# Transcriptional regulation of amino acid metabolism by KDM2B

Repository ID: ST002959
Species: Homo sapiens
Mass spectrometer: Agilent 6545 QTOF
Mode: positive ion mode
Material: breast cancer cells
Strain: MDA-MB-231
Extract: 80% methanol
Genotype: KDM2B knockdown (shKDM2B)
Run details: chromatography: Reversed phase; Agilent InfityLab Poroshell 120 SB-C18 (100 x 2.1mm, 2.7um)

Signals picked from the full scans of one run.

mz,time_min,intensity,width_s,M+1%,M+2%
119.107,11.38,4.6e5,3,-,-
1020.043,11.39,6.4e5,7,62,-
1019.790,11.39,6.1e5,7,102,-
816.033,11.39,3.8e5,8,16,-
815.834,11.39,1.7e5,8,-,-
816.236,11.40,4.4e5,7,8,-
163.111,11.40,4.0e5,4,-,-
816.437,11.40,3.4e5,8,-,-
369.078,11.40,3.2e5,6,22,-
268.201,11.40,2.6e5,5,-,-
816.636,11.40,2.5e5,6,-,-
1019.542,11.40,2.2e5,6,-,-
460.292,11.40,2.2e5,8,28,-
214.089,11.41,1.3e6,6,12,-
231.116,11.41,2.0e5,5,-,-
351.212,11.44,3.9e5,5,25,-
362.751,11.44,2.7e5,3,29,-
288.195,11.45,2.3e5,15,-,-
960.275,11.45,1.8e5,3,-,-
959.676,11.46,2.6e5,4,-,-
428.239,11.46,2.3e5,6,26,27
959.876,11.46,1.7e5,5,-,-
400.207,11.47,2.4e5,6,21,-
173.028,11.48,5.6e5,8,-,-
383.180,11.48,2.8e5,7,30,-
155.106,11.50,1.2e6,7,10,-
165.091,11.50,3.5e5,5,-,-
228.215,11.50,2.1e5,5,-,-
137.096,11.51,1.8e5,13,-,-
185.153,11.52,1.7e5,10,-,-
569.981,11.53,2.7e5,4,101,-
645.371,11.53,2.7e5,5,79,-
97.065,11.53,2.3e5,5,-,-
136.112,11.54,2.0e5,8,-,-
231.159,11.57,3.3e5,6,-,-
276.216,11.57,1.8e5,3,-,-
183.149,11.58,7.7e5,6,11,-
744.678,11.59,1.8e5,14,-,-
842.843,11.59,1.7e5,6,-,-
842.443,11.60,2.4e5,9,-,-
1053.053,11.60,2.4e5,6,-,-
842.643,11.60,2.3e5,6,-,-
504.319,11.60,1.7e5,6,32,-
131.154,11.61,2.1e5,128,-,-
131.010,11.61,2.1e5,34,-,-
211.180,11.62,2.3e5,3,-,-
134.104,11.63,1.2e6,93,-,-
1052.552,11.63,2.3e5,6,-,-
355.201,11.63,1.9e5,4,33,-
842.242,11.63,1.8e5,8,-,-
136.021,11.65,2.2e5,11,-,-
220.154,11.65,1.9e5,7,-,-
217.143,11.66,3.9e5,6,-,-
203.127,11.66,3.0e5,6,-,-
135.080,11.66,2.9e5,4,-,-
172.976,11.67,5.1e5,8,-,-
105.070,11.68,6.5e5,27,10,-
177.090,11.68,3.7e5,3,-,-
97.101,11.69,2.5e5,18,-,-
197.164,11.71,5.9e5,6,-,-
211.096,11.71,3.1e5,5,-,-
157.133,11.71,3.0e5,43,-,-
123.080,11.71,3.0e5,8,-,-
166.985,11.71,2.5e5,7,-,-
173.028,11.72,5.7e5,24,-,-
788.196,11.72,2.0e5,4,63,-
787.945,11.72,1.8e5,5,106,-
134.996,11.73,3.2e5,7,-,-
288.216,11.73,2.8e5,15,-,-
599.548,11.75,3.0e5,5,37,-
419.315,11.76,9.3e5,630,-,-
144.138,11.76,4.3e5,6,-,-
217.065,11.76,1.8e5,3,-,-
266.195,11.77,3.9e5,5,-,-
143.106,11.77,3.1e5,7,-,-
249.169,11.77,2.2e5,3,-,-
294.227,11.77,1.9e5,5,-,-
769.150,11.79,2.7e5,6,-,-
123.055,11.81,3.0e5,6,-,-
691.378,11.82,2.2e5,4,112,-
375.242,11.83,5.3e5,5,44,-
135.080,11.83,2.9e5,3,-,-
749.477,11.83,2.8e5,5,43,-
244.190,11.84,9.7e5,5,18,-
184.169,11.84,3.5e5,5,-,-
229.143,11.84,2.4e5,8,-,-
252.156,11.84,2.3e5,4,-,-
695.432,11.84,2.1e5,5,29,-
226.179,11.84,2.1e5,5,-,-
166.159,11.84,2.0e5,3,-,-
845.862,11.84,1.8e5,27,-,-
290.195,11.84,1.8e5,74,-,-
131.010,11.86,1.8e5,5,-,-
769.058,11.86,1.8e5,8,-,-
419.301,11.87,1.3e6,3,-,-
391.270,11.87,9.6e5,5,22,-
374.242,11.87,6.2e5,4,-,-
201.148,11.87,3.4e5,6,-,-
304.211,11.87,2.8e5,8,-,-
218.174,11.87,2.4e5,7,-,-
316.247,11.87,2.3e5,6,-,-
215.163,11.88,2.3e5,6,-,-
589.777,11.89,4.2e5,4,54,-
213.195,11.90,5.0e5,4,-,-
235.169,11.90,2.7e5,57,-,-
177.138,11.90,2.3e5,26,-,-
283.263,11.90,2.0e5,399,-,-
134.996,11.91,3.0e5,3,-,-
123.080,11.91,2.8e5,3,-,-
136.021,11.91,2.6e5,20,-,-
179.063,11.93,8.8e5,91,-,-
260.185,11.93,3.4e5,6,-,-
769.424,11.93,2.1e5,11,-,-
295.165,11.94,1.2e6,5,15,-
331.204,11.94,6.3e5,6,-,-
769.332,11.94,2.1e5,16,-,-
522.253,11.94,1.9e5,6,25,-
145.989,11.95,3.9e5,477,-,-
131.085,11.95,3.1e5,3,-,-
340.222,11.95,3.0e5,4,-,-
240.122,11.95,2.3e5,5,-,-
231.148,11.96,2.4e5,5,-,-
288.195,11.96,2.1e5,14,-,-
185.164,11.98,1.9e5,11,-,-
769.150,11.98,1.9e5,15,-,-
466.200,11.98,1.7e5,9,-,-
135.080,12.00,8.9e5,6,-,-
107.049,12.00,6.6e5,5,-,-
191.106,12.00,5.3e5,3,-,-
182.985,12.02,1.4e6,270,-,-
214.180,12.02,1.4e6,6,15,-
253.106,12.02,1.0e6,5,13,-
239.127,12.02,5.6e5,15,13,-
259.237,12.02,4.4e5,5,-,-
284.185,12.02,3.3e5,7,-,-
837.531,12.02,2.8e5,4,49,-
419.770,12.02,2.5e5,4,-,-
705.222,12.03,2.0e5,3,-,-
528.180,12.03,1.8e5,5,31,-
162.989,12.07,7.6e5,117,-,-
125.986,12.07,3.8e5,312,-,-
996.327,12.07,2.3e5,3,-,-
996.531,12.07,1.7e5,3,-,-
261.169,12.08,1.8e5,4,-,-
131.010,12.08,1.7e5,4,-,-
334.221,12.08,1.7e5,16,20,-
306.190,12.09,3.8e5,6,-,-
191.154,12.09,3.4e5,6,-,-
217.122,12.09,2.3e5,8,-,-
290.249,12.09,2.2e5,3,-,-
276.180,12.10,4.1e5,6,-,-
223.096,12.11,1.0e6,6,-,-
123.055,12.11,2.9e5,20,-,-
185.153,12.11,2.2e5,17,-,-
139.111,12.12,4.5e5,8,10,-
251.138,12.13,4.6e5,5,15,-
483.219,12.13,3.2e5,5,26,-
203.127,12.13,2.1e5,6,-,-
157.122,12.15,4.9e5,6,-,-
716.456,12.16,4.1e5,4,39,11
261.253,12.17,8.2e5,5,-,-
198.185,12.17,3.3e5,5,-,-
208.190,12.17,3.0e5,6,-,-
384.294,12.17,2.3e5,12,-,-
192.138,12.18,9.9e5,5,13,-
236.221,12.18,6.2e5,5,-,-
288.216,12.18,5.8e5,4,17,-
257.174,12.18,5.3e5,6,-,-
243.159,12.18,4.1e5,5,-,-
260.185,12.18,3.1e5,6,-,-
183.149,12.20,4.7e5,6,-,-
290.268,12.22,2.5e5,3,20,-
274.201,12.22,2.5e5,7,-,-
151.111,12.23,2.6e5,70,-,-
181.049,12.24,1.5e6,3,-,-
163.039,12.24,1.0e6,3,-,-
233.116,12.26,5.9e5,4,-,-
296.185,12.26,4.2e5,5,18,-
186.221,12.26,3.0e5,5,-,-
166.985,12.26,2.7e5,10,-,-
158.012,12.27,9.6e5,353,-,-
143.085,12.27,2.5e5,3,-,-
203.106,12.27,1.9e5,6,-,-
234.169,12.30,1.0e6,5,-,-
245.174,12.30,8.6e5,4,-,-
217.143,12.30,4.5e5,5,-,-
231.158,12.30,4.3e5,4,-,-
290.195,12.30,2.3e5,9,-,-
326.159,12.31,5.3e5,4,16,-
354.190,12.31,2.5e5,5,-,-
275.232,12.31,1.7e5,6,-,-
533.324,12.32,3.6e5,4,26,-
136.112,12.32,2.3e5,10,-,-
169.122,12.33,6.2e5,7,-,-
202.216,12.34,6.1e5,4,-,-
271.238,12.34,1.9e5,5,-,-
420.129,12.36,4.3e5,4,19,-
304.248,12.36,2.0e5,14,15,-
167.106,12.37,1.7e5,5,-,-
213.196,12.38,1.3e6,6,-,-
